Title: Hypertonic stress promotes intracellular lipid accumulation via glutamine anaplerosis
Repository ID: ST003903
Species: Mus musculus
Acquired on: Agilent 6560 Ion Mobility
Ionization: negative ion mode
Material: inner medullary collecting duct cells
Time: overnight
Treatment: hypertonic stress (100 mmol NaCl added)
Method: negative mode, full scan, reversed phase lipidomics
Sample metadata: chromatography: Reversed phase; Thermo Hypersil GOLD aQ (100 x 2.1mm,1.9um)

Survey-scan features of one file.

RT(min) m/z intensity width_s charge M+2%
13.67 1567.1218 1.8e4 9 1 48
13.67 1554.1390 1.7e4 14 1 71
13.67 1580.1384 1.3e4 28 - -
13.67 689.6442 1.1e4 33 - -
13.68 712.5279 2.9e4 10 1 -
13.68 853.6370 1.6e4 21 1 -
13.68 1588.1727 1.3e4 26 - -
13.68 1641.1321 1.1e4 10 - -
13.70 1505.1104 2.2e4 12 - -
13.70 1572.1602 1.8e4 12 1 -
13.70 1570.1384 9.7e3 17 1 -
13.72 529.4621 2.8e4 7 1 -
13.72 781.5699 1.6e4 10 - -
13.72 1642.1820 1.4e4 16 1 59
13.72 610.4870 1.2e4 6 - -
13.73 773.5727 1.7e4 9 - -
13.73 1545.1330 1.1e4 17 - -
13.73 323.0103 8.6e3 14 - -
13.73 1587.1687 8.2e3 32 - -
13.75 1584.1565 2.6e4 11 1 -
13.75 1626.1978 2.6e4 13 1 -
13.75 877.5833 2.1e4 13 1 -
13.75 908.6005 2.1e4 10 1 -
13.75 1652.2103 1.4e4 12 1 50
13.75 259.0010 8.1e3 45 - -
13.75 1636.2135 8.0e3 6 1 -
13.77 666.5098 2.5e4 38 1 -
13.77 924.5937 2.0e4 14 1 -
13.77 823.5655 1.5e4 7 1 -
13.77 1582.1461 1.1e4 25 1 -
13.77 733.6727 8.4e3 34 - -
13.78 649.6126 1.3e4 21 1 -
13.78 837.6025 1.1e4 9 - -
13.80 1479.0971 1.5e4 19 - -
13.82 826.5900 2.7e4 10 - -
13.82 1165.7558 2.1e4 8 1 -
13.82 1434.1024 1.1e4 13 1 -
13.82 745.6122 9.7e3 5 - -
13.82 1119.7506 8.9e3 5 - -
13.83 1480.1085 2.9e4 9 1 -
13.83 1516.1010 2.8e4 13 1 -
13.83 1191.7715 1.1e4 9 1 -
13.83 1424.0461 9.8e3 5 1 76
13.83 779.7037 9.7e3 22 - -
13.85 1458.1117 1.4e4 16 1 -
13.85 852.6111 1.3e4 15 - -
13.85 862.5630 1.1e4 25 - -
13.85 719.6570 1.1e4 74 - -
13.87 903.5972 2.1e4 12 1 -
13.87 886.5775 1.3e4 11 - -
13.87 631.6028 8.1e3 12 - -
13.88 1589.1743 1.3e4 25 - -
13.88 679.6222 1.1e4 34 - -
13.88 715.5376 1.0e4 9 - -
13.88 624.5575 9.0e3 4 - -
13.90 1518.1071 1.7e4 22 1 -
13.92 1558.1573 2.8e4 9 1 -
13.92 1610.1968 1.5e4 9 1 -
13.92 1320.0825 9.3e3 7 1 -
13.92 1503.1396 8.8e3 8 - -
13.93 1420.1041 2.6e4 11 1 -
13.93 836.5430 2.6e4 10 1 -
13.93 1406.0862 2.3e4 11 1 -
13.93 892.6409 2.2e4 8 1 -
13.93 1493.0939 1.8e4 14 - -
13.93 1457.1087 1.7e4 14 - -
13.95 1540.1530 2.6e4 12 - -
13.95 564.5365 2.0e4 7 1 -
13.95 705.6709 1.5e4 15 1 -
13.95 662.5734 1.4e4 7 1 -
13.95 1581.1455 1.0e4 27 - -
13.95 747.6856 9.4e3 24 - -
13.97 902.6216 1.1e4 10 - -
13.97 759.5643 9.5e3 16 - -
13.97 627.5310 9.4e3 5 - -
13.98 854.6244 2.6e4 10 1 -
13.98 1281.0842 1.0e4 15 - -
13.98 1612.2103 9.6e3 20 1 -
14.00 1586.1996 2.4e4 12 1 -
14.00 1422.1212 2.2e4 8 1 38
14.00 1628.2103 1.4e4 14 1 -
14.00 1517.1355 1.1e4 6 - -
14.00 761.6970 8.8e3 16 - -
14.00 1487.0320 8.1e3 4 2 -
14.02 1551.1764 1.8e4 21 - -
14.02 1500.5404 1.6e4 8 2 -
14.02 239.0592 1.4e4 7 - -
14.02 1342.1194 1.0e4 10 - -
14.03 313.0781 8.1e3 5 - -
14.05 1605.1919 1.7e4 11 1 -
14.05 1579.1773 1.1e4 14 - -
14.05 1634.2129 8.7e3 7 1 71
14.06 865.5913 1.4e4 9 - -
14.06 1343.1216 9.8e3 11 - -
14.08 1482.1303 2.1e4 23 1 -
14.08 1481.1498 1.7e4 7 - -
14.08 1443.1200 8.2e3 6 - -
14.10 731.6291 1.1e4 5 1 -
14.11 884.6040 2.5e4 11 1 -
14.11 1469.1327 1.0e4 7 - -
14.13 735.6836 1.5e4 12 1 -
14.13 757.5836 1.2e4 16 - -
14.13 722.6726 1.0e4 44 - -
14.15 1461.1308 2.6e4 7 1 59
14.15 813.6060 2.4e4 18 - -
14.15 718.5389 2.3e4 8 1 -
14.15 1487.1474 2.1e4 6 1 100
14.15 739.5699 8.6e3 8 - -
14.16 1588.2183 1.7e4 20 1 -
14.16 1296.0804 1.7e4 8 1 47
14.16 1504.1538 9.9e3 19 - -
14.16 1505.1387 9.2e3 14 - -
14.16 1531.1501 8.7e3 10 - -
14.16 1557.1454 8.6e3 22 - -
14.18 647.6322 1.3e4 44 1 -
14.20 179.9822 8.5e3 4 - -
14.21 1600.1507 1.4e4 8 1 -
14.21 190.3434 8.0e3 4 - -
14.25 1630.2316 3.0e4 23 1 54
14.25 1503.1582 1.1e4 23 - -
14.28 223.4958 7.9e3 5 - -
14.30 1688.1996 2.2e4 11 1 58
14.33 578.5516 2.1e4 7 1 -
14.33 1412.1609 8.8e3 4 1 -
14.36 1452.8920 2.8e4 9 1 38
14.36 1555.1955 1.0e4 21 - -
14.38 1529.1737 1.1e4 24 1 -
14.38 1575.2242 1.0e4 10 1 -
14.38 1549.2009 9.3e3 8 - -
14.38 783.5977 8.7e3 12 - -
14.40 761.7027 2.5e4 54 1 -
14.40 649.6439 1.2e4 7 - -
14.40 839.6202 1.2e4 12 - -
14.40 1602.2103 1.1e4 9 - -
14.41 871.6196 2.5e4 14 1 -
14.41 838.5639 1.5e4 30 1 -
14.41 1672.2401 1.5e4 20 1 64
14.41 1669.2773 9.9e3 9 1 -
14.41 1614.2723 9.0e3 7 1 -
14.41 851.6002 8.7e3 16 - -
14.41 1556.1984 8.7e3 13 - -
14.41 848.5918 8.5e3 16 - -
14.43 923.6463 1.8e4 18 1 -
14.43 1601.2404 1.1e4 11 - -
14.43 747.6869 1.1e4 27 - -
14.43 493.4981 9.4e3 24 - -
14.43 1589.2403 8.4e3 9 - -
14.45 897.6312 2.0e4 14 1 -
14.45 878.6164 9.9e3 14 - -
14.46 622.5798 1.8e4 8 1 -
14.46 1584.1895 1.4e4 19 1 -
14.46 775.5710 1.4e4 34 - -
14.46 1656.2476 1.4e4 17 1 59
14.46 551.5340 1.1e4 31 - -
14.48 864.5732 1.4e4 10 1 -
14.48 411.0123 7.9e3 22 - -
14.50 761.5168 1.5e4 58 - -
14.50 726.6240 1.2e4 5 - -
14.50 911.6216 9.8e3 5 - -
14.50 779.7066 8.5e3 28 - -
14.50 729.0435 8.3e3 17 - -
14.51 801.6101 1.3e4 10 - -
14.51 649.6129 1.1e4 31 - -
14.51 455.0163 9.6e3 16 - -
14.51 952.6257 8.0e3 12 - -
14.51 335.0039 7.9e3 8 - -
14.53 700.6091 1.0e4 5 - -
14.53 395.0106 9.5e3 17 - -
14.53 226.9961 8.7e3 20 - -
14.55 239.0591 1.7e4 6 - -
14.55 661.6469 1.4e4 32 - -
14.55 313.0779 1.4e4 5 - -
14.55 787.5321 1.1e4 55 - -
14.55 355.0114 8.6e3 19 - -
14.55 361.0078 8.3e3 11 - -
14.56 731.6912 2.0e4 14 1 -
14.56 877.6141 1.9e4 18 - -
14.56 872.6545 1.4e4 5 1 -
14.56 165.0398 1.2e4 6 - -
14.56 639.0351 8.3e3 33 - -
14.56 264.9907 7.9e3 5 - -
14.58 903.6314 2.3e4 13 1 -
14.58 549.5244 1.1e4 76 - -
14.58 565.5201 9.8e3 9 - -
14.58 521.0233 8.6e3 20 - -
14.58 838.5708 8.3e3 18 - -
14.58 236.9970 8.2e3 8 - -
14.58 495.0177 8.1e3 11 - -
14.60 703.5466 1.5e4 9 - -
14.60 775.7226 1.2e4 43 - -
14.60 1526.1801 1.2e4 9 1 66
14.60 507.5130 1.1e4 28 - -
14.60 405.0128 1.1e4 30 - -
14.60 413.0104 1.0e4 27 - -
14.60 1539.2094 9.2e3 8 1 -
14.60 345.0090 9.0e3 10 - -
14.61 784.5875 2.9e4 12 1 -
14.61 820.6097 1.8e4 26 1 -
14.61 1474.1490 1.2e4 7 1 -
14.61 1500.1638 1.1e4 8 1 -
14.61 343.0036 8.3e3 14 - -
14.61 864.5599 8.0e3 6 - -
14.61 397.0108 8.0e3 14 - -
14.63 591.5712 1.3e4 96 - -
14.63 757.0436 9.2e3 24 - -
14.63 665.0361 8.9e3 25 - -
14.65 1484.1390 2.6e4 9 1 -
14.65 691.0383 8.6e3 49 - -
14.65 535.0224 8.0e3 31 - -
14.66 1492.9223 1.7e4 12 1 -
14.68 1460.1348 2.1e4 11 1 -
14.68 692.6610 1.6e4 27 - -
14.68 1510.1528 1.5e4 10 1 -
14.70 1534.8936 1.9e4 9 1 -
14.70 806.7350 9.8e3 25 - -
14.70 773.7345 8.7e3 7 - -
14.71 592.5687 2.8e4 7 1 -
14.71 618.5825 1.5e4 7 - -
14.71 1519.1711 1.2e4 11 - -
14.71 655.5627 1.1e4 4 - -
14.71 1545.1842 9.8e3 12 - -
14.71 1570.1972 9.3e3 14 - -
14.71 1628.9581 9.1e3 6 - -
14.71 1350.1518 8.4e3 4 - -
14.73 721.6696 2.0e4 69 1 -
14.73 681.5813 1.1e4 4 - -
14.73 893.7811 1.0e4 34 - -
14.73 810.5996 8.7e3 12 - -
14.73 943.0616 8.4e3 15 - -
14.75 1016.7239 2.0e4 8 1 -
14.75 1462.1511 1.9e4 9 1 47
14.75 1512.1658 1.6e4 13 1 86
14.75 1135.7178 1.6e4 25 1 -
14.75 673.6498 1.5e4 13 1 -
14.75 685.0379 8.5e3 25 - -
14.75 345.0060 8.3e3 7 - -
14.75 935.8178 7.9e3 6 - -
14.76 990.7084 2.4e4 7 1 -
14.76 1488.1660 2.0e4 15 1 56
14.76 623.0324 9.2e3 37 - -
14.76 335.0006 9.1e3 9 - -
14.78 747.7167 2.6e4 19 1 -
14.78 774.5621 2.2e4 26 - -
14.78 875.6839 1.9e4 10 1 -
14.78 507.4781 8.2e3 28 - -
14.78 911.0590 8.1e3 31 - -
14.79 693.6697 1.2e4 8 - -
14.79 1161.7340 1.1e4 14 - -
14.79 555.0251 1.0e4 42 - -
14.79 1502.1822 9.2e3 14 - -
14.79 854.6233 8.6e3 29 - -
14.81 919.6274 2.2e4 12 1 -
14.81 945.6443 1.0e4 6 - -
14.81 1528.1988 9.7e3 10 1 -
14.81 899.0561 9.0e3 39 - -
14.83 850.6029 1.2e4 17 - -
14.83 439.0130 9.9e3 36 - -
14.83 345.0070 9.8e3 21 - -
14.83 377.0104 9.8e3 22 - -
14.83 881.0559 8.6e3 44 - -
14.83 923.0591 8.1e3 11 - -
14.84 355.0100 1.1e4 17 - -
14.84 589.0303 1.1e4 46 - -
14.84 451.0139 1.1e4 33 - -
14.84 759.0439 1.0e4 52 - -
14.84 224.9978 8.4e3 16 - -
14.84 855.0527 8.0e3 13 - -
14.86 357.0047 1.3e4 46 - -
14.86 693.0377 1.1e4 56 - -
14.86 509.0225 1.1e4 54 - -
14.86 746.5604 9.8e3 5 - -
14.86 409.0093 9.6e3 6 - -
14.86 777.0448 9.2e3 48 - -
14.86 871.0546 9.1e3 35 - -
14.86 813.0500 8.6e3 43 - -
14.86 933.0581 8.0e3 11 - -
14.88 910.6491 3.0e4 30 - -
14.88 911.6505 2.9e4 17 1 -
14.88 367.0080 1.0e4 36 - -
14.88 389.0100 9.9e3 48 - -
14.88 353.0078 9.9e3 22 - -
14.88 325.1856 8.9e3 34 - -
14.88 667.0372 8.8e3 40 - -
14.88 887.0564 8.7e3 43 - -
14.88 829.0500 8.6e3 76 - -
14.89 1207.8037 1.4e4 6 - -
14.89 280.9970 1.3e4 46 - -
14.89 397.0114 1.1e4 29 - -
14.89 371.0096 1.0e4 22 - -
14.89 242.9888 1.0e4 19 - -
14.89 359.0043 1.0e4 33 - -
14.89 361.0087 9.3e3 27 - -
14.91 677.6706 2.9e4 18 1 -
14.91 775.5810 1.5e4 12 - -
14.91 369.0042 1.4e4 36 - -
14.91 395.0098 1.2e4 31 - -
14.91 685.0410 1.0e4 16 - -
14.91 241.0073 1.0e4 23 - -
14.91 873.0543 9.3e3 55 - -
14.91 795.0467 8.9e3 49 - -
14.91 967.0613 8.1e3 14 - -
14.91 267.0059 8.1e3 11 - -
14.91 949.0593 7.9e3 20 - -
14.93 808.6641 2.8e4 9 1 -
14.93 691.6591 2.3e4 21 - -
14.93 922.6592 2.1e4 8 1 -
14.93 808.6173 1.7e4 16 - -
14.93 735.6949 1.4e4 13 - -
14.93 905.8128 1.3e4 77 - -
14.93 877.7837 1.3e4 64 - -
14.93 381.0042 1.3e4 48 - -
14.93 919.8214 1.2e4 71 - -
14.93 313.0068 1.1e4 28 - -
14.93 693.6579 1.1e4 5 - -
14.93 731.6908 1.1e4 20 - -
14.93 933.8209 1.1e4 11 - -
14.93 1194.9224 1.0e4 45 - -
14.93 523.0211 1.0e4 41 - -
14.93 299.0004 1.0e4 31 - -
14.93 399.0110 1.0e4 43 - -
14.93 571.0276 1.0e4 47 - -
14.93 719.6533 9.4e3 5 - -
14.93 365.0104 9.4e3 32 - -
14.93 749.0449 9.2e3 51 - -
14.93 853.0536 9.1e3 61 - -
14.93 507.4777 9.1e3 10 - -
14.93 327.0042 9.1e3 20 - -
14.93 891.0567 8.9e3 21 - -
14.93 869.0537 8.8e3 57 - -
14.93 1570.2083 8.8e3 4 - -
14.93 913.0583 8.8e3 38 - -
14.93 977.8529 8.5e3 7 - -
14.93 919.0574 8.1e3 32 - -
14.94 807.7417 1.8e4 31 1 -
14.94 847.7788 1.8e4 97 1 -
14.94 897.6470 1.6e4 6 - -
14.94 821.7518 1.6e4 49 - -
14.94 898.6488 1.5e4 18 - -
14.94 640.5889 1.3e4 4 - -
14.94 579.5349 1.3e4 36 - -
14.94 411.0123 1.1e4 26 - -
14.94 563.0256 1.1e4 54 - -
14.94 565.5539 1.1e4 45 - -
14.94 285.2064 1.0e4 7 - -
14.94 264.9906 9.6e3 17 - -
14.94 819.0505 9.5e3 38 - -
14.94 961.8461 9.5e3 8 - -
14.94 839.0504 9.5e3 42 - -
14.94 947.8433 9.0e3 10 - -
14.94 274.9986 8.7e3 35 - -
14.94 877.0554 8.4e3 38 - -
14.94 883.0559 8.3e3 55 - -
14.94 893.0560 8.2e3 50 - -
14.94 945.0609 8.2e3 18 - -
14.96 866.5924 2.4e4 11 1 -
14.96 861.7813 1.6e4 37 - -
14.96 863.7842 1.4e4 89 - -
14.96 621.5818 1.3e4 56 - -
14.96 759.7207 1.2e4 8 - -
14.96 483.0183 1.2e4 46 - -
14.96 820.7463 1.2e4 37 - -
14.96 875.7878 1.1e4 69 - -
14.96 515.0222 1.1e4 26 - -
14.96 917.8191 1.1e4 32 - -
14.96 349.0065 1.1e4 49 - -
14.96 833.0498 1.1e4 12 - -
14.96 921.8147 1.1e4 45 - -
14.96 733.0423 1.1e4 58 - -
14.96 859.7764 1.0e4 16 - -
14.96 461.0177 1.0e4 39 - -
14.96 525.0243 1.0e4 37 - -
14.96 806.7393 1.0e4 7 - -
14.96 393.0082 9.9e3 22 - -
14.96 935.8215 9.7e3 12 - -
14.96 891.7982 9.6e3 17 - -
14.96 963.8515 9.3e3 9 - -
14.96 763.0443 9.1e3 51 - -
14.96 865.7795 9.0e3 7 - -
14.96 903.0579 8.2e3 38 - -
14.96 963.0615 8.0e3 18 - -
14.98 369.0072 1.2e4 18 - -
14.98 437.0174 1.2e4 50 - -
14.98 447.0174 1.2e4 63 - -
14.98 783.0473 1.0e4 52 - -
14.98 289.0068 1.0e4 26 - -
14.98 861.0548 1.0e4 38 - -
14.98 1144.9273 9.8e3 23 - -
14.98 821.0499 9.6e3 41 - -
14.98 317.0036 9.6e3 12 - -
14.98 905.0569 9.4e3 14 - -
14.98 785.0477 9.4e3 62 - -
14.98 429.0145 9.4e3 32 - -
14.98 635.0337 9.4e3 52 - -
14.98 607.5675 9.4e3 6 - -
14.98 859.0539 9.4e3 20 - -
14.98 621.0339 9.3e3 50 - -
14.98 459.0185 9.3e3 26 - -
14.98 304.9955 9.2e3 5 - -
14.98 343.0034 8.9e3 29 - -
14.98 925.0610 8.0e3 16 - -
